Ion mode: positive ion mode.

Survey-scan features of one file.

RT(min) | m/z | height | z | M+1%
7.02 | 754.534 | 4.4e3 | - | -
7.02 | 768.566 | 4.4e3 | - | -
7.02 | 798.540 | 4.1e3 | - | -
7.02 | 640.429 | 3.3e3 | 2 | 68
7.02 | 605.248 | 3.1e3 | - | -
7.02 | 531.255 | 3.0e3 | - | -
7.02 | 865.529 | 2.7e3 | - | -
7.02 | 611.921 | 2.6e3 | 2 | 72
7.02 | 600.468 | 1.5e4 | 1 | 27
7.02 | 520.771 | 1.1e4 | 1 | 21
7.02 | 512.283 | 8.6e3 | 2 | 74
7.02 | 529.254 | 8.6e3 | 2 | 47
7.02 | 583.267 | 6.7e3 | - | -
7.02 | 588.259 | 6.4e3 | - | -
7.02 | 302.616 | 6.1e3 | 2 | 39
7.02 | 279.612 | 4.8e3 | - | -
7.02 | 495.238 | 4.1e3 | - | -
7.02 | 579.270 | 4.0e3 | - | -
7.02 | 620.197 | 3.6e3 | 1 | 40
7.02 | 281.151 | 3.2e3 | - | -
7.02 | 536.246 | 2.8e3 | - | -
7.03 | 985.613 | 1.9e4 | 1 | 55
7.03 | 518.255 | 1.6e4 | 1 | 17
7.03 | 261.650 | 1.3e4 | - | -
7.03 | 500.244 | 1.2e4 | - | -
7.03 | 760.929 | 1.1e4 | 2 | 88
7.03 | 252.649 | 6.0e3 | 2 | 41
7.03 | 940.532 | 5.7e3 | 1 | 48
7.03 | 958.539 | 5.4e3 | 1 | 51
7.03 | 367.183 | 4.4e3 | - | -
7.03 | 486.685 | 4.3e3 | - | -
7.03 | 443.251 | 4.2e3 | - | -
7.03 | 503.290 | 4.0e3 | 2 | 36
7.03 | 262.637 | 3.7e3 | - | -
7.03 | 262.156 | 3.4e3 | - | -
7.03 | 577.246 | 3.3e3 | - | -
7.03 | 769.920 | 3.3e3 | - | -
7.03 | 421.270 | 1.1e4 | 1 | 21
7.03 | 290.139 | 9.1e3 | - | -
7.03 | 459.218 | 4.9e3 | 1 | 22
7.03 | 487.914 | 3.1e3 | - | -
7.04 | 561.399 | 3.0e3 | - | -
7.04 | 556.443 | 1.3e4 | 1 | 24
7.04 | 781.951 | 6.8e3 | 2 | 88
7.05 | 500.799 | 5.7e3 | - | -
7.05 | 773.969 | 2.6e3 | 2 | 103
7.05 | 514.333 | 2.0e4 | 2 | 66
7.05 | 531.309 | 1.3e4 | 2 | 51
7.05 | 541.292 | 1.0e4 | 2 | 51
7.05 | 370.366 | 9.9e3 | 1 | 22
7.05 | 533.305 | 6.8e3 | 2 | 39
7.05 | 794.993 | 4.6e3 | 2 | 91
7.05 | 274.168 | 4.3e3 | - | -
7.05 | 177.958 | 4.2e3 | - | -
7.05 | 491.794 | 4.0e3 | 2 | 57
7.05 | 550.285 | 3.6e3 | 1 | 58
7.05 | 532.814 | 3.1e3 | - | -
7.05 | 510.772 | 2.6e3 | 2 | 57
7.06 | 627.469 | 2.0e4 | 1 | 28
7.06 | 526.174 | 1.4e4 | - | -
7.06 | 184.072 | 1.2e4 | - | -
7.06 | 294.187 | 1.0e4 | 2 | 45
7.06 | 273.670 | 9.5e3 | - | -
7.06 | 805.024 | 8.4e3 | 2 | 84
7.06 | 291.168 | 7.1e3 | - | -
7.06 | 311.164 | 7.0e3 | 2 | 33
7.06 | 528.918 | 6.0e3 | - | -
7.06 | 283.661 | 5.6e3 | 2 | 26
7.06 | 294.687 | 4.9e3 | 2 | 53
7.06 | 839.523 | 3.6e3 | 2 | 93
7.06 | 272.656 | 3.4e3 | - | -
7.06 | 530.376 | 1.1e4 | - | -
7.06 | 552.332 | 1.0e4 | 2 | 41
7.06 | 283.175 | 5.8e3 | - | -
7.06 | 808.025 | 5.7e3 | 1 | 68
7.06 | 291.646 | 5.5e3 | - | -
7.06 | 375.214 | 3.7e3 | 3 | 64
7.06 | 312.157 | 3.6e3 | - | -
7.07 | 512.415 | 1.8e4 | 1 | 24
7.07 | 646.277 | 1.5e4 | 1 | 47
7.07 | 323.638 | 1.2e4 | 2 | 30
7.07 | 535.356 | 8.3e3 | 2 | 107
7.07 | 554.336 | 7.0e3 | 2 | 63
7.07 | 303.193 | 6.3e3 | 2 | 45
7.07 | 626.301 | 6.1e3 | - | -
7.07 | 332.625 | 5.8e3 | 2 | 37
7.07 | 517.372 | 5.2e3 | 1 | 22
7.07 | 630.304 | 3.9e3 | - | -
7.07 | 388.204 | 3.2e3 | 2 | 45
7.07 | 585.827 | 2.8e3 | 2 | 48
7.07 | 600.401 | 9.4e3 | 1 | 31
7.07 | 442.388 | 6.1e3 | 1 | 25
7.07 | 315.651 | 5.2e3 | 2 | 48
7.07 | 585.836 | 2.8e3 | - | -
7.08 | 625.312 | 1.2e4 | - | -
7.08 | 592.345 | 7.4e3 | 1 | 43
7.08 | 614.337 | 6.5e3 | 1 | 26
7.08 | 735.416 | 4.6e3 | 1 | 53
7.08 | 332.134 | 2.6e3 | - | -
7.08 | 468.389 | 1.6e4 | 1 | 23
